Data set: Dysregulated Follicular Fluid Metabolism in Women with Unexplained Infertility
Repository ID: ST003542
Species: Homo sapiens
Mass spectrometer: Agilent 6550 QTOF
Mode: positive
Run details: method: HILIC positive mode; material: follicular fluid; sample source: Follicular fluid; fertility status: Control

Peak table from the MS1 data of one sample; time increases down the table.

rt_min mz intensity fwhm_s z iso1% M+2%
14.84 410.2388 2.8e3 63 - - -
14.84 480.2789 2.4e3 223 - - -
14.84 477.2806 2.4e3 52 - - -
14.84 578.3273 2.4e3 52 - - -
14.84 399.0027 2.2e3 20 - - -
14.84 406.2423 2.2e3 152 - - -
14.84 357.1656 2.1e3 247 - - -
14.84 377.1347 2.0e3 153 - - -
14.84 504.2433 2.0e3 302 - - -
14.84 567.3229 2.0e3 31 - - -
14.84 521.2715 2.0e3 226 - - -
14.84 521.3041 2.0e3 71 - - -
14.84 418.1607 2.0e3 124 - - -
14.84 590.3269 1.9e3 55 - - -
14.84 679.3763 1.8e3 19 - - -
14.84 606.3236 1.8e3 27 - - -
14.84 667.3749 1.8e3 31 - - -
14.84 576.3110 1.7e3 31 - - -
14.84 502.2264 1.7e3 39 - - -
14.84 311.9773 1.6e3 20 - - -
14.84 594.3558 1.6e3 31 - - -
14.84 548.3166 1.6e3 34 - - -
14.84 450.2677 1.6e3 171 - - -
14.84 264.0691 1.5e3 114 - - -
14.84 267.1335 1.5e3 153 - - -
14.84 540.3456 1.4e3 20 - - -
14.84 445.2050 1.3e3 32 - - -
14.90 462.2332 5.7e3 322 1 27 -
14.90 437.2381 5.0e3 382 - - -
14.90 419.1912 4.5e3 380 - - -
14.90 398.2094 4.3e3 251 - - -
14.90 394.2429 3.8e3 39 - - -
14.90 519.2910 2.9e3 84 - - -
14.90 310.1582 2.5e3 52 - - -
14.90 479.2953 2.5e3 39 - - -
14.90 310.1806 2.0e3 97 - - -
14.90 253.1613 1.9e3 327 - - -
14.90 312.1622 1.9e3 310 - - -
14.90 267.1096 1.8e3 166 - - -
14.90 294.1489 1.7e3 339 - - -
14.90 408.2572 1.7e3 44 - - -
14.90 269.1532 1.6e3 137 - - -
14.90 446.2394 1.4e3 153 - - -
14.90 345.1562 1.3e3 20 - - -
14.90 561.3019 1.3e3 25 - - -
14.98 476.2489 5.3e3 377 - - -
14.98 448.2547 4.2e3 217 - - -
14.98 263.0704 4.1e3 273 - - -
14.98 285.1292 3.5e3 368 - - -
14.98 402.1640 2.9e3 63 - - -
14.98 261.1249 2.4e3 157 - - -
14.98 474.2325 2.2e3 182 - - -
15.05 210.1102 1.1e3 36 - - -
15.11 205.0793 6.4e3 25 - - -
15.11 349.2107 2.2e3 377 - - -
15.11 341.1881 1.9e3 177 - - -
15.11 401.1816 1.8e3 306 - - -
15.11 135.0498 1.3e3 82 - - -
15.18 277.0902 4.4e3 180 - - -
15.18 435.0183 3.6e3 182 - - -
15.18 130.0854 3.0e3 41 - - -
15.18 136.0728 1.4e3 86 - - -
15.26 222.1102 2.9e3 41 - - -
15.26 392.1998 2.6e3 380 - - -
15.32 152.0693 2.6e3 413 - - -
15.32 233.0796 1.3e3 62 - - -
15.32 438.2042 1.3e3 69 - - -
15.32 262.1253 1.2e3 66 - - -
15.32 188.0340 1.1e3 38 - - -
15.32 279.0659 1.0e3 45 - - -
15.39 299.1472 3.1e3 229 - - -
15.39 378.1654 1.5e3 65 - - -
15.39 127.0221 1.4e3 59 - - -
15.39 135.0470 1.4e3 38 - - -
15.39 213.1588 1.3e3 61 - - -
15.39 522.2881 1.2e3 32 - - -
15.39 229.0975 1.1e3 40 - - -
15.39 139.1278 1.1e3 40 - - -
15.39 548.2311 1.1e3 33 - - -
15.39 179.0546 1.0e3 37 - - -
15.44 147.0483 2.1e3 90 - - -
15.44 290.1176 1.8e3 79 - - -
15.44 155.0793 1.3e3 55 - - -
15.44 522.2578 1.2e3 65 - - -
15.44 240.0875 1.1e3 33 - - -
15.44 130.1021 1.1e3 28 - - -
15.53 111.0793 3.8e3 437 - - -
15.53 206.0661 1.6e3 62 - - -
15.53 300.1071 1.5e3 20 - - -
15.53 460.1078 1.2e3 59 - - -
15.53 361.0977 1.2e3 16 - - -
15.58 360.1557 3.5e3 327 - - -
15.58 191.0124 2.1e3 93 - - -
15.58 334.1391 1.9e3 327 - - -
15.58 361.1522 1.3e3 69 - - -
15.58 308.9814 1.3e3 49 - - -
15.58 723.5003 1.1e3 24 - - -
15.66 394.2020 3.2e3 169 - - -
15.66 219.0854 3.1e3 149 - - -
15.66 133.0296 2.8e3 98 - - -
15.66 192.0736 2.0e3 86 - - -
15.66 293.1132 1.7e3 107 - - -
15.66 163.0416 1.7e3 91 - - -
15.66 173.0607 1.5e3 65 - - -
15.66 281.0287 1.5e3 33 - - -
15.66 107.0486 1.3e3 42 - - -
15.66 551.1009 1.2e3 48 - - -
15.66 389.1814 1.1e3 42 - - -
15.66 121.0740 9.9e2 30 - - -
15.72 381.1847 2.8e3 90 - - -
15.72 136.0111 1.8e3 79 - - -
15.72 408.2285 1.4e3 28 - - -
15.72 108.0790 1.4e3 49 - - -
15.72 118.0638 1.4e3 153 - - -
15.72 383.1969 1.3e3 33 - - -
15.72 168.9755 1.2e3 36 - - -
15.72 125.1060 1.2e3 59 - - -
15.72 273.0884 1.1e3 50 - - -
15.72 260.0924 1.0e3 25 - - -
15.81 100.0807 5.4e3 38 - - -
15.81 127.0716 1.7e3 157 - - -
15.81 138.0540 1.6e3 95 - - -
15.81 171.0560 1.6e3 77 - - -
15.81 378.2042 1.3e3 53 - - -
15.81 200.0718 1.2e3 45 - - -
15.81 509.2732 1.2e3 28 - - -
15.81 331.1448 1.2e3 17 - - -
15.81 570.4516 9.8e2 20 - - -
15.86 143.1166 4.4e3 353 - - -
15.86 185.0641 1.8e3 332 - - -
15.86 246.2401 1.2e3 37 - - -
15.86 197.1318 1.1e3 49 - - -
15.94 309.1798 4.9e3 291 - - -
15.94 435.2237 4.0e3 390 1 40 -
15.94 324.1556 3.2e3 49 - - -
15.94 412.0529 1.7e3 55 - - -
15.94 311.1229 1.5e3 25 - - -
15.94 624.3349 1.1e3 33 - - -
15.99 341.2182 6.1e3 41 - - -
15.99 366.2017 5.0e3 380 - - -
15.99 369.1835 4.4e3 153 - - -
15.99 453.2471 2.5e3 93 - - -
15.99 114.1065 2.1e3 73 - - -
15.99 554.3249 1.9e3 37 - - -
15.99 355.0102 1.9e3 76 - - -
15.99 477.2514 1.9e3 263 - - -
15.99 335.1069 1.7e3 37 - - -
15.99 568.3419 1.6e3 37 - - -
15.99 292.0811 1.4e3 33 - - -
15.99 420.2600 1.2e3 42 - - -
15.99 144.1009 1.1e3 46 - - -
15.99 202.2248 1.1e3 26 - - -
15.99 567.3137 1.1e3 30 - - -
15.99 562.3300 1.1e3 24 - - -
16.08 412.2539 5.9e3 44 - - -
16.08 325.1878 3.5e3 41 - - -
16.08 462.2677 2.6e3 201 - - -
16.08 394.2420 2.3e3 37 - - -
16.08 110.0347 2.2e3 152 - - -
16.08 331.1263 1.9e3 50 - - -
16.08 506.2623 1.9e3 74 - - -
16.08 391.2304 1.8e3 30 - - -
16.08 496.2744 1.7e3 69 - - -
16.08 270.0990 1.7e3 107 - - -
16.08 578.3277 1.7e3 54 - - -
16.08 479.2944 1.6e3 29 - - -
16.08 380.2522 1.6e3 194 - - -
16.08 319.9457 1.4e3 26 - - -
16.08 488.2476 1.3e3 79 - - -
16.08 367.2323 1.3e3 36 - - -
16.08 313.1396 1.3e3 50 - - -
16.08 429.1176 1.3e3 33 - - -
16.08 493.2456 1.3e3 39 - - -
16.14 370.2130 4.6e3 52 - - -
16.14 178.0067 2.6e3 40 - - -
16.14 376.1855 2.2e3 317 - - -
16.14 318.0964 2.1e3 218 - - -
16.14 465.2798 2.0e3 41 - - -
16.14 449.2446 1.8e3 102 - - -
16.14 473.1992 1.3e3 29 - - -
16.14 370.9767 1.2e3 22 - - -
16.14 475.1803 1.1e3 30 - - -
16.21 157.1381 3.5e3 359 - - -
16.21 493.2767 2.5e3 39 - - -
16.21 134.0430 2.4e3 33 - - -
16.21 410.2383 2.2e3 50 - - -
16.21 348.1912 2.0e3 316 - - -
16.21 481.2474 1.7e3 73 - - -
16.21 112.1108 1.5e3 49 - - -
16.21 199.1502 1.3e3 42 - - -
16.21 306.1452 1.1e3 75 - - -
16.21 460.2554 1.1e3 60 - - -
16.21 389.1481 1.1e3 36 - - -
16.21 248.1092 1.0e3 24 - - -
16.26 381.2113 3.4e3 90 - - -
16.26 256.1196 2.9e3 70 - - -
16.26 101.1057 1.9e3 330 - - -
16.26 363.1724 1.9e3 195 - - -
16.26 256.1341 1.8e3 33 - - -
16.26 178.0236 1.7e3 93 - - -
16.26 564.3104 1.4e3 33 - - -
16.36 194.1152 8.3e3 353 - - -
16.36 217.1336 2.0e3 330 - - -
16.36 303.1346 1.7e3 322 - - -
16.36 551.3156 1.7e3 83 - - -
16.36 377.1832 1.4e3 306 - - -
16.41 380.2154 3.0e3 52 - - -
16.41 178.1206 2.9e3 158 - - -
16.41 143.0795 2.2e3 333 - - -
16.41 141.1006 2.2e3 275 - - -
16.41 190.0304 1.9e3 98 - - -
16.48 590.4204 7.2e3 28 1 34 -
16.48 634.4464 7.1e3 25 1 41 -
16.48 365.2180 5.9e3 76 - - -
16.48 678.4720 5.7e3 28 - - -
16.48 546.3942 5.6e3 33 - - -
16.48 722.4972 4.8e3 28 - - -
16.48 502.3691 4.6e3 22 - - -
16.48 608.2662 4.3e3 16 - - -
16.48 766.5239 3.6e3 28 - - -
16.48 301.1375 3.2e3 83 - - -
16.48 246.2402 2.9e3 44 - - -
16.48 810.5499 2.7e3 24 - - -
16.48 318.1391 2.7e3 20 - - -
16.54 302.3020 8.2e3 35 - - -
16.54 330.3330 6.2e3 35 - - -
16.54 230.2455 4.9e3 45 - - -
16.54 784.5731 3.9e3 32 - - -
16.54 345.1554 3.5e3 53 - - -
16.54 258.2767 3.2e3 35 - - -
16.54 286.2711 3.0e3 31 - - -
16.54 458.3426 2.9e3 28 - - -
16.54 402.3532 2.9e3 24 - - -
16.54 607.2595 2.4e3 47 - - -
16.54 143.0621 2.1e3 362 - - -
16.54 408.1972 2.1e3 134 - - -
16.63 178.0754 6.4e3 42 - - -
16.63 358.3640 6.0e3 32 - - -
16.63 372.3432 6.0e3 27 - - -
16.63 326.3747 5.6e3 32 - - -
16.63 430.3835 3.6e3 23 - - -
16.63 284.3282 3.3e3 35 - - -
16.63 286.3069 3.0e3 32 - - -
16.63 449.0723 2.9e3 32 - - -
16.63 427.0911 2.8e3 32 - - -
16.63 344.3119 2.2e3 20 - - -
16.63 324.3226 2.2e3 24 - - -
16.68 312.3591 4.7e3 32 - - -
16.68 112.0459 4.6e3 416 - - -
16.68 340.3900 3.7e3 31 - - -
16.68 418.1590 2.4e3 94 - - -
16.68 471.0539 2.0e3 23 - - -
16.74 547.3985 3.3e3 28 - - -
16.81 355.2807 7.7e3 12 - - -
16.81 148.1104 6.2e3 76 - - -
16.81 226.1084 3.4e3 390 - - -
16.81 325.1787 3.2e3 31 - - -
16.81 199.9881 3.2e3 88 - - -
16.81 470.2521 3.1e3 58 - - -
16.81 512.4985 2.1e3 181 - - -
16.88 540.5303 7.7e3 33 1 40 -
16.88 415.1396 5.6e3 77 1 41 -
16.88 344.2091 4.8e3 42 - - -
16.88 758.5621 4.8e3 15 - - -
16.88 509.4989 3.6e3 23 - - -
16.88 375.2575 2.6e3 76 - - -
16.88 438.2373 2.5e3 105 - - -
16.88 330.1943 2.3e3 33 - - -
16.88 462.2667 1.8e3 23 - - -
16.94 515.4072 7.2e3 20 - - -
16.94 164.9277 7.1e3 55 - - -
16.94 685.4290 5.6e3 16 - - -
16.94 680.4735 4.3e3 16 - - -
16.94 760.5755 3.1e3 28 - - -
16.94 365.1877 3.0e3 419 - - -
16.94 551.3167 1.6e3 20 - - -
16.94 335.1031 1.5e3 20 - - -
16.94 294.1491 1.4e3 27 - - -
17.02 786.5930 8.2e3 28 1 47 -
17.02 282.2762 7.6e3 80 - - -
17.02 568.5628 7.4e3 28 1 39 -
17.02 610.6171 3.4e3 24 - - -
17.02 281.2917 2.9e3 27 - - -
17.02 812.6078 2.6e3 16 - - -
17.02 256.1196 2.4e3 64 - - -
17.02 345.2118 2.0e3 15 - - -
17.02 381.2119 2.0e3 28 - - -
17.02 746.5615 1.9e3 24 - - -
17.02 451.2501 1.9e3 36 - - -
17.02 551.2808 1.7e3 31 - - -
17.02 293.1139 1.7e3 293 - - -
17.02 318.0970 1.6e3 28 - - -
17.02 126.0539 1.6e3 31 - - -
17.07 774.5936 4.2e3 27 1 53 -
17.07 310.3075 3.9e3 82 - - -
17.07 638.6487 3.0e3 24 - - -
17.07 423.1663 2.4e3 35 - - -
17.07 241.2018 2.3e3 33 - - -
17.07 318.1445 2.2e3 135 - - -
17.07 411.1066 1.5e3 31 - - -
17.15 813.6763 7.2e3 24 1 59 -
17.15 708.6904 5.8e3 19 1 56 -
17.15 596.5936 4.9e3 28 - - -
17.15 787.6607 4.1e3 28 1 61 -
17.15 628.5436 3.1e3 19 - - -
17.15 301.2238 2.5e3 19 - - -
17.15 221.1990 2.2e3 31 - - -
17.15 303.1340 1.9e3 36 - - -
17.15 334.1401 1.6e3 49 - - -
17.20 433.2071 4.6e3 390 - - -
17.20 289.2243 3.5e3 24 - - -
17.20 143.1523 3.4e3 92 - - -
17.20 205.0699 3.4e3 257 - - -
17.20 800.6096 3.1e3 36 - - -
17.20 403.1965 3.0e3 393 - - -
17.20 275.2088 3.0e3 24 - - -
17.20 343.1288 2.9e3 43 - - -
17.20 346.1750 2.9e3 493 - - -
17.20 223.2143 2.7e3 19 - - -
17.20 277.1080 2.5e3 57 - - -
17.20 381.1875 2.4e3 144 - - -
17.20 395.1952 1.8e3 39 - - -
17.20 261.1563 1.8e3 16 - - -
17.20 624.6229 1.8e3 24 - - -
17.20 241.1442 1.7e3 31 - - -
17.20 401.1810 1.5e3 36 - - -
17.28 285.2296 6.0e3 32 - - -
17.28 332.1598 5.3e3 471 - - -
17.28 360.1619 4.8e3 112 - - -
17.28 656.5761 4.5e3 29 1 40 -
17.28 243.2029 4.4e3 32 - - -
17.28 291.1332 4.1e3 406 - - -
17.28 324.1555 3.5e3 32 - - -
17.28 272.9664 2.9e3 39 - - -
17.28 471.0881 2.7e3 52 - - -
17.28 259.2123 2.3e3 19 - - -
17.28 495.1453 2.2e3 52 - - -
17.28 348.1908 2.0e3 201 - - -
17.28 154.1571 2.0e3 19 - - -
17.28 337.2133 1.6e3 35 - - -
17.33 185.1990 7.7e3 32 - - -
17.33 224.1287 6.8e3 411 - - -
17.33 243.1826 6.6e3 32 - - -
17.33 815.6922 5.5e3 45 1 57 -
17.33 684.6060 5.1e3 24 - - -
17.33 245.1987 4.9e3 27 - - -
17.33 469.1298 4.1e3 56 - - -
17.33 293.1492 4.0e3 483 - - -
17.33 233.1621 3.8e3 35 - - -
17.33 146.0942 3.7e3 32 - - -
17.33 171.1837 3.7e3 27 - - -
17.33 419.2273 3.4e3 380 - - -
17.33 254.1405 3.1e3 513 - - -
17.33 123.0535 2.7e3 290 - - -
17.33 112.1108 2.3e3 39 - - -
17.33 376.1861 2.2e3 215 - - -
17.33 358.1461 2.0e3 24 - - -
17.33 385.1763 1.9e3 16 - - -
17.33 265.0005 1.8e3 31 - - -
17.33 449.2414 1.8e3 32 - - -
17.33 474.2320 1.8e3 31 - - -
17.33 130.0629 1.8e3 16 - - -
17.33 459.9683 1.7e3 24 - - -
17.33 447.2236 1.7e3 44 - - -
17.33 227.1193 1.6e3 48 - - -
17.33 314.7760 1.6e3 19 - - -
17.33 490.2277 1.6e3 24 - - -
17.41 311.1605 6.9e3 396 - - -
17.41 203.1517 6.5e3 43 - - -
17.41 362.1703 6.2e3 345 1 25 -
17.41 283.1918 6.0e3 32 - - -
17.41 134.0948 5.4e3 37 - - -
17.41 144.0789 3.1e3 65 - - -
17.41 145.0901 2.9e3 69 - - -
17.41 255.1002 2.7e3 40 - - -
17.41 372.1609 2.6e3 40 - - -
17.41 415.1017 2.4e3 35 - - -
17.41 382.4116 2.1e3 24 - - -
17.41 268.1562 2.0e3 490 - - -
17.41 417.2116 2.0e3 60 - - -
17.41 222.0768 1.8e3 111 - - -
17.41 339.1578 1.7e3 35 - - -
17.41 780.4382 1.7e3 19 - - -
17.41 504.2429 1.5e3 44 - - -
17.46 407.1922 8.1e3 393 - - -
17.46 712.6378 4.6e3 24 - - -
17.46 863.6837 2.9e3 16 - - -
17.46 764.6688 2.4e3 16 - - -
17.46 462.1037 2.4e3 35 - - -
17.46 264.1040 2.1e3 32 - - -
17.46 307.1276 1.7e3 36 - - -
17.46 306.1132 1.7e3 40 - - -
17.54 792.6992 8.1e3 20 1 54 -
17.54 780.6992 7.8e3 20 1 48 -
17.54 901.7172 6.7e3 20 1 64 -
17.54 766.6844 6.3e3 24 1 48 -
17.54 419.0830 5.6e3 77 - - -
17.54 740.6673 5.5e3 24 1 45 -
17.54 818.7152 5.3e3 20 1 48 -
17.54 870.7388 4.9e3 20 - - -
